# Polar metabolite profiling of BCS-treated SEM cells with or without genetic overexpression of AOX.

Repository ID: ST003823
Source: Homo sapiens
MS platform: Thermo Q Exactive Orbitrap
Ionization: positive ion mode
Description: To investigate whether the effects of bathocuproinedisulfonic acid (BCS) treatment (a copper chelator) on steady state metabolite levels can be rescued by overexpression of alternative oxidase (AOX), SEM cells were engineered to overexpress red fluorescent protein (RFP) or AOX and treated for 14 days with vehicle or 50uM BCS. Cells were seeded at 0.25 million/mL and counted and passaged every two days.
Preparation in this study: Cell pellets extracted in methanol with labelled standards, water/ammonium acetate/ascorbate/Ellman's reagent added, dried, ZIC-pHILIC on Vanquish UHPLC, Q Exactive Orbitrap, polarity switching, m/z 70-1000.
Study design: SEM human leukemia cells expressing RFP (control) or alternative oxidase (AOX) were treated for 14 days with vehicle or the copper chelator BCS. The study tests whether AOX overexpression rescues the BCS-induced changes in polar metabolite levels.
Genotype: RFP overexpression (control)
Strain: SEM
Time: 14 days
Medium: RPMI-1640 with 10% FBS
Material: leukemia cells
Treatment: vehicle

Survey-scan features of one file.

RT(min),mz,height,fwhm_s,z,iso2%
1.73,577.516,1.5e6,7,1,-
1.73,766.553,1.3e6,5,-,-
1.73,385.272,1.0e6,6,1,-
1.73,884.535,6.1e5,6,-,-
1.75,790.552,8.4e6,9,1,24
1.75,904.584,6.9e6,7,1,25
1.75,627.529,5.4e6,7,1,18
1.75,887.556,2.5e6,7,1,28
1.75,838.548,2.3e6,9,1,-
1.75,836.533,1.9e6,7,1,-
1.75,605.548,1.5e6,7,1,-
1.75,840.563,1.5e6,9,1,21
1.75,812.538,1.4e6,7,1,-
1.75,788.536,1.3e6,7,1,-
1.75,902.568,1.1e6,7,1,-
1.75,762.519,1.1e6,10,1,-
1.75,814.553,1.1e6,7,1,-
1.75,625.513,8.7e5,7,1,-
1.75,603.532,7.7e5,7,1,-
1.75,885.539,6.2e5,7,-,-
1.78,674.279,3.7e6,7,1,-
1.78,902.387,3.5e6,6,1,19
1.78,885.359,3.5e6,6,1,11
1.78,663.450,1.5e6,7,1,-
1.78,869.364,1.2e6,6,1,-
1.78,676.294,1.0e6,7,-,-
1.78,776.548,9.2e5,9,1,-
1.78,658.287,8.7e5,7,-,-
1.78,691.306,8.4e5,9,-,-
1.78,901.338,6.0e5,6,1,-
1.80,724.521,3.1e6,12,1,17
1.80,84.508,2.8e6,4,-,-
1.80,750.532,2.2e6,12,1,-
1.80,538.519,1.8e6,9,1,-
1.80,654.327,1.4e6,6,1,-
1.80,780.581,1.2e6,13,1,-
1.80,778.565,1.1e6,10,1,-
1.80,87.510,9.4e5,6,-,-
1.80,684.195,9.1e5,9,1,-
1.80,520.507,8.8e5,7,1,-
1.80,680.472,7.9e5,7,-,-
1.80,882.596,7.0e5,9,1,-
1.80,742.532,6.7e5,10,1,-
1.80,90.176,6.3e5,6,-,-
1.80,646.252,6.0e5,7,-,-
1.83,768.544,1.0e7,13,1,21
1.83,834.595,8.6e6,12,1,-
1.83,391.282,8.2e6,9,1,-
1.83,832.579,7.5e6,9,1,-
1.83,806.562,6.6e6,10,1,-
1.83,752.549,5.7e6,16,1,16
1.83,766.528,3.7e6,12,1,-
1.83,149.023,3.0e6,13,1,-
1.83,794.560,1.7e6,10,1,-
1.83,792.582,1.6e6,12,1,-
1.83,87.623,1.5e6,4,-,-
1.83,858.590,1.5e6,10,1,-
1.83,860.605,1.4e6,9,1,-
1.83,856.575,1.4e6,10,1,-
1.83,105.032,1.3e6,6,-,-
1.83,371.313,1.1e6,9,-,-
1.83,89.842,1.1e6,9,-,-
1.83,740.517,1.0e6,7,1,-
1.83,854.559,1.0e6,10,1,-
1.83,822.629,9.6e5,15,1,-
1.83,822.594,7.8e5,10,1,-
1.83,702.534,6.7e5,10,-,-
1.83,81.505,6.0e5,7,-,-
1.85,786.592,5.9e7,13,1,-
1.85,810.593,3.2e7,12,1,-
1.85,808.578,2.2e7,10,1,-
1.85,782.561,1.6e7,12,1,-
1.85,784.576,1.3e7,12,1,-
1.85,442.035,1.1e7,9,1,7
1.85,746.564,9.4e6,15,1,17
1.85,836.604,7.1e6,12,1,-
1.85,796.613,6.1e6,13,1,25
1.85,794.597,5.1e6,13,1,-
1.85,768.580,4.7e6,12,1,-
1.85,814.624,4.4e6,15,1,22
1.85,772.575,4.1e6,13,1,-
1.85,87.399,2.9e6,13,-,-
1.85,744.585,2.8e6,13,1,-
1.85,756.544,2.5e6,12,1,-
1.85,766.565,2.2e6,12,1,-
1.85,399.248,1.9e6,7,1,-
1.85,770.595,1.8e6,12,1,-
1.85,796.576,1.7e6,13,1,-
1.85,800.608,1.6e6,15,1,-
1.85,820.614,1.5e6,9,1,-
1.85,90.066,1.4e6,10,-,-
1.85,470.066,1.4e6,12,1,-
1.85,312.325,1.4e6,7,1,-
1.85,700.565,1.1e6,10,1,-
1.85,338.340,1.1e6,9,-,-
1.85,446.991,9.9e5,9,-,-
1.85,730.568,8.7e5,16,1,-
1.85,86.951,7.6e5,9,-,-
1.85,754.527,7.1e5,13,1,-
1.85,804.546,7.0e5,10,1,-
1.85,818.598,6.2e5,9,-,-
1.85,87.175,6.0e5,9,-,-
1.87,760.575,1.0e8,15,1,14
1.87,788.607,4.8e7,18,1,14
1.87,732.548,3.8e7,13,1,29
1.87,758.560,2.4e7,12,1,-
1.87,376.257,1.8e7,10,1,3
1.87,706.531,7.7e6,13,1,10
1.87,105.033,7.3e6,4,1,-
1.87,746.600,7.3e6,16,1,20
1.87,84.508,5.3e6,9,-,-
1.87,774.591,5.2e6,15,1,-
1.87,718.568,4.9e6,12,1,-
1.87,184.073,4.8e6,18,1,-
1.87,744.548,4.4e6,15,1,-
1.87,730.532,4.3e6,10,1,-
1.87,474.007,4.2e6,10,1,12
1.87,780.544,2.4e6,10,1,-
1.87,84.620,2.3e6,15,-,-
1.87,772.612,2.2e6,16,1,-
1.87,718.532,2.1e6,13,1,-
1.87,87.623,2.0e6,13,-,-
1.87,704.516,1.9e6,10,1,-
1.87,81.394,1.9e6,12,-,-
1.87,716.552,1.6e6,12,1,-
1.87,87.510,1.4e6,10,-,-
1.87,84.284,1.2e6,10,-,-
1.87,352.319,1.2e6,9,1,-
1.87,124.999,1.2e6,15,-,-
1.87,830.563,1.1e6,10,1,-
1.87,720.546,1.1e6,13,1,-
1.87,87.734,1.0e6,18,-,-
1.87,81.505,8.5e5,7,-,-
1.87,678.498,7.7e5,10,1,-
1.87,690.534,7.1e5,9,1,-
1.87,824.610,6.6e5,13,1,-
1.87,824.644,6.6e5,15,-,-
1.87,336.325,6.5e5,21,-,-
1.87,354.335,6.1e5,10,-,-
1.90,163.075,5.4e7,12,1,-
1.90,393.284,4.1e7,10,1,3
1.90,343.152,2.4e7,10,1,3
1.90,434.310,3.6e6,10,1,-
1.90,77.038,2.6e6,6,-,-
1.90,352.158,2.6e6,9,-,-
1.90,388.210,2.1e6,12,1,-
1.90,421.315,1.9e6,10,1,-
1.90,720.582,1.9e6,15,1,-
1.90,401.204,1.4e6,12,1,-
1.90,692.551,1.2e6,13,1,-
1.90,275.112,8.0e5,7,-,-
1.90,392.253,7.1e5,9,-,-
1.92,105.033,1.2e7,7,1,-
1.92,118.065,8.6e6,10,1,-
1.92,774.627,1.9e6,21,1,18
1.92,329.003,1.1e6,12,-,-
1.92,84.507,8.5e5,6,-,-
1.92,380.329,6.2e5,10,-,-
1.95,149.059,2.7e8,9,1,-
1.95,315.121,1.1e8,9,1,2
1.95,332.148,8.4e7,9,1,2
1.95,150.063,2.7e7,10,1,-
1.95,360.179,1.8e7,12,1,3
1.95,311.184,4.1e6,9,1,-
1.95,373.174,1.4e6,10,1,-
1.95,736.571,1.2e6,15,-,-
1.95,327.006,1.2e6,13,-,-
1.95,731.600,1.1e6,18,-,-
1.97,703.567,2.3e7,13,1,13
1.97,701.551,2.2e6,12,1,-
1.97,862.616,2.0e6,13,1,-
1.97,337.103,1.5e6,10,1,-
1.97,675.535,1.1e6,10,1,-
1.97,78.174,1.1e6,13,-,-
1.97,171.137,9.8e5,12,-,-
1.97,293.195,8.0e5,9,-,-
2.00,813.676,2.1e6,24,1,-
2.00,218.138,1.6e6,10,-,-
2.00,358.366,1.3e6,13,1,-
2.00,105.031,8.2e5,7,-,-
2.00,384.293,6.4e5,9,-,-
2.02,239.127,5.0e6,9,1,-
2.02,192.138,1.6e6,9,-,-
2.02,280.135,8.0e5,15,-,-
2.05,228.195,8.4e6,12,1,-
2.05,264.078,5.5e6,7,1,34
2.05,309.226,2.1e6,9,1,-
2.05,299.231,9.1e5,7,-,-
2.05,296.130,8.2e5,13,1,-
2.05,211.169,7.1e5,12,-,-
2.05,193.158,6.1e5,12,-,-
2.07,524.370,4.3e6,10,1,7
2.07,217.106,2.0e6,9,-,-
2.07,178.122,1.5e6,105,-,-
2.07,272.221,1.4e6,9,-,-
2.07,254.211,1.3e6,9,-,-
2.07,214.180,1.0e6,9,-,-
2.07,242.174,1.0e6,9,-,-
2.07,207.159,6.2e5,9,-,-
2.09,335.104,1.3e7,9,1,-
2.09,160.042,9.9e6,9,1,4
2.09,251.185,4.7e6,7,1,-
2.09,176.070,4.4e6,9,1,-
2.09,211.096,2.1e6,7,1,-
2.09,380.162,2.0e6,9,1,-
2.09,522.354,1.1e6,9,1,-
2.09,295.210,1.1e6,9,-,-
2.09,357.086,7.8e5,7,-,-
2.09,356.012,7.1e5,9,-,-
2.12,250.062,1.1e6,9,-,-
2.12,163.132,1.0e6,9,-,-
2.14,496.338,2.4e6,10,1,-
2.17,216.195,2.2e6,9,1,-
2.17,237.169,1.7e6,7,-,-
2.17,309.125,6.5e5,7,-,-
2.19,476.304,8.8e5,9,-,-
2.19,181.158,8.5e5,9,-,-
2.19,815.690,7.0e5,28,1,-
2.22,226.180,7.6e7,7,1,1
2.22,244.190,4.6e7,7,1,1
2.22,198.185,3.6e6,7,1,-
2.22,289.247,2.9e6,7,1,-
2.22,180.174,2.9e6,7,1,-
2.22,266.172,2.0e6,7,-,-
2.22,208.169,1.9e6,7,1,25
2.22,302.242,1.7e6,7,1,-
2.22,287.232,1.6e6,7,-,-
2.22,163.148,1.0e6,7,-,-
2.22,432.278,1.0e6,9,1,-
2.22,236.047,8.5e5,9,-,-
2.22,227.164,7.6e5,7,-,-
2.22,243.206,6.7e5,9,-,-
2.24,459.066,1.1e7,9,1,7
2.24,228.159,7.4e6,9,1,-
2.24,193.143,2.4e6,7,1,-
2.24,388.252,1.4e6,7,1,-
2.27,135.101,1.6e6,7,-,-
2.27,343.293,9.8e5,9,1,-
2.29,212.164,1.2e7,7,1,-
2.29,344.226,2.2e6,6,-,-
2.29,184.169,7.1e5,7,-,-
2.29,516.007,6.5e5,7,-,-
2.32,230.174,5.6e6,7,1,-
2.32,300.200,4.8e6,6,-,-
2.32,222.031,3.5e6,6,1,28
2.32,283.174,3.0e6,6,-,-
2.32,190.118,1.3e6,6,-,-
2.32,427.093,1.1e6,7,-,-
2.32,166.159,6.6e5,6,-,-
2.34,239.148,2.4e7,6,1,1
2.34,192.159,1.4e7,7,1,3
2.34,256.175,5.6e6,6,1,20
2.34,198.148,5.1e6,4,1,-
2.34,445.050,3.1e6,6,1,-
2.34,238.082,2.8e6,7,1,-
2.34,216.159,1.7e6,4,-,-
2.34,400.241,1.3e6,6,1,-
2.34,240.159,7.8e5,6,-,-
2.34,365.006,7.4e5,6,-,-
2.34,310.248,6.3e5,6,-,-
2.34,170.154,6.2e5,6,-,-
2.34,325.101,6.2e5,4,-,-
2.37,431.034,9.6e5,9,1,-
2.37,133.086,8.2e5,14,-,-
2.37,470.066,6.4e5,7,-,-
2.42,195.122,1.7e7,14,1,1
2.42,212.149,1.0e6,14,1,-
2.52,114.091,4.3e6,15,1,-
2.52,167.081,1.8e6,8,1,-
2.59,181.026,1.1e6,12,1,-
2.69,138.091,2.0e6,14,1,-
2.72,172.133,1.0e6,23,-,-
2.75,168.123,2.7e6,15,1,-
2.75,89.059,6.4e5,18,-,-
2.77,151.096,9.4e6,15,1,1
2.90,304.298,1.0e6,23,1,-
3.00,166.097,4.2e6,11,1,-
3.00,144.982,1.7e6,9,-,-
3.00,102.055,1.3e6,11,-,-
3.00,183.076,8.4e5,9,-,-
3.05,155.081,7.4e5,14,1,-
3.05,158.117,6.0e5,15,1,-
3.07,146.980,6.6e5,24,-,-
3.12,123.055,3.2e6,12,1,-
3.15,417.019,1.8e6,21,1,9
3.27,170.117,1.2e6,30,1,12
3.35,482.904,1.3e6,31,1,18
3.37,239.175,1.1e6,18,1,-
3.37,910.843,6.8e5,22,-,-
3.42,311.072,1.4e6,15,1,-
3.52,289.091,1.2e7,18,1,2
3.52,127.039,8.1e6,18,1,1
3.52,878.869,2.5e6,19,1,32
3.52,252.108,6.5e5,16,1,-
3.55,101.071,5.2e6,13,1,-
3.55,185.092,5.1e6,19,1,1
3.55,466.905,3.4e6,27,1,19
3.55,170.081,2.4e6,6,-,-
3.55,270.315,6.5e5,40,1,-
3.57,873.913,1.5e6,24,1,30
3.57,118.086,1.1e6,7,-,-
3.59,450.931,1.1e7,27,1,13
3.62,88.075,7.9e5,6,-,-
3.67,477.948,4.8e6,60,1,18
3.79,232.154,2.7e6,25,1,-
3.79,114.091,7.9e5,15,-,-
4.03,445.976,8.7e7,70,-,-
4.03,118.086,1.2e6,26,-,-
4.08,180.086,1.4e6,29,-,-
4.11,446.978,1.6e7,70,-,-
4.11,447.971,1.1e7,70,1,4
4.16,257.076,5.1e6,59,1,-
4.16,410.938,1.1e6,67,1,-
4.33,118.086,1.2e6,18,-,-
4.42,114.091,7.8e5,40,-,-
4.47,136.061,8.7e6,16,1,-
4.50,114.066,1.4e6,6,-,-
4.50,117.085,8.3e5,6,-,-
4.57,220.117,4.4e6,79,-,-
4.57,118.086,9.1e5,16,-,-
4.62,114.066,2.4e6,12,1,-
4.64,117.085,1.8e6,9,-,-
4.64,289.054,1.5e6,21,1,3
4.72,117.085,1.4e6,9,-,-
4.84,118.086,7.2e5,41,-,-
4.89,148.060,9.8e5,54,-,-
4.99,88.075,1.8e6,7,1,-
5.06,176.113,2.2e7,10,-,-
5.06,88.075,1.3e6,9,1,-
5.11,129.104,1.2e7,19,-,-
5.11,175.110,1.9e6,19,-,-
5.11,114.091,6.9e5,15,-,-
5.13,166.086,1.0e7,20,1,1
5.13,120.080,4.7e6,20,1,-
5.13,128.101,9.1e5,19,-,-
5.25,810.974,3.5e6,75,1,23
5.25,130.159,2.3e6,16,1,-
5.25,413.981,1.2e6,57,-,-
5.30,413.993,2.1e6,34,-,-
5.35,158.117,4.8e6,15,1,-
5.38,140.107,7.9e5,12,1,-
5.55,92.110,1.1e6,7,-,-
5.60,809.971,1.0e7,75,-,-
5.60,378.967,1.7e6,72,-,-
5.60,114.091,6.4e5,26,-,-
5.62,414.003,1.6e8,67,1,8
5.72,353.115,4.2e6,7,1,4
5.74,139.119,1.5e7,24,-,-
5.74,415.096,9.0e5,10,1,-
5.77,364.987,2.0e6,82,1,9
5.77,367.003,7.5e5,10,-,-
5.77,336.022,6.3e5,21,-,-
5.79,168.011,2.6e6,22,1,5
5.79,301.047,2.2e6,15,1,5
5.79,351.009,2.0e6,78,-,-
5.82,212.095,5.4e6,52,1,6
5.82,418.959,4.5e6,18,1,9
5.82,337.030,3.7e6,19,1,8
5.82,319.019,9.5e5,21,1,10
5.82,335.014,7.9e5,21,-,-
5.84,127.061,2.7e6,13,1,-
5.84,814.927,1.9e6,21,1,22
5.89,204.123,3.4e6,18,1,-
5.89,434.933,1.2e6,21,1,14
5.91,120.065,2.9e6,9,-,-
5.91,114.091,8.6e5,35,-,-
6.04,118.086,4.8e7,18,1,-
6.04,86.096,1.0e7,9,1,-
6.04,119.089,2.9e6,18,1,-
6.04,138.116,8.1e5,28,-,-
6.06,132.102,3.2e7,19,1,-
6.06,139.119,2.7e7,16,1,-
6.06,92.110,6.6e6,18,-,-
6.06,171.112,1.7e6,46,1,-
6.06,144.982,8.2e5,141,-,-
6.09,199.180,6.3e5,25,1,-
6.14,185.165,9.0e5,22,1,-
6.14,133.072,8.3e5,15,-,-
6.16,414.004,2.6e6,6,1,-
6.16,150.058,1.1e6,4,-,-
6.21,102.055,7.2e6,10,-,-
6.23,130.159,1.7e6,30,1,-
6.26,120.065,6.3e6,39,1,1
6.31,102.055,8.5e6,12,1,-
6.31,100.112,6.7e5,70,-,-
6.38,188.070,5.5e6,19,1,-
6.38,205.097,4.8e6,18,1,-
6.38,158.068,1.1e6,19,-,-
6.38,114.091,7.9e5,6,-,-
6.41,156.072,2.5e7,22,-,-
6.41,150.058,9.2e6,21,1,5
6.41,138.048,8.3e6,21,1,4
6.41,133.032,3.7e6,21,1,4
6.41,109.063,1.3e6,19,-,-
6.41,155.069,1.1e6,21,-,-
6.51,102.055,6.8e6,18,-,-
6.73,171.113,1.6e6,136,-,-
6.76,102.128,1.5e6,30,1,-
6.78,113.107,1.2e6,17,1,-
6.78,152.056,1.1e6,14,1,-
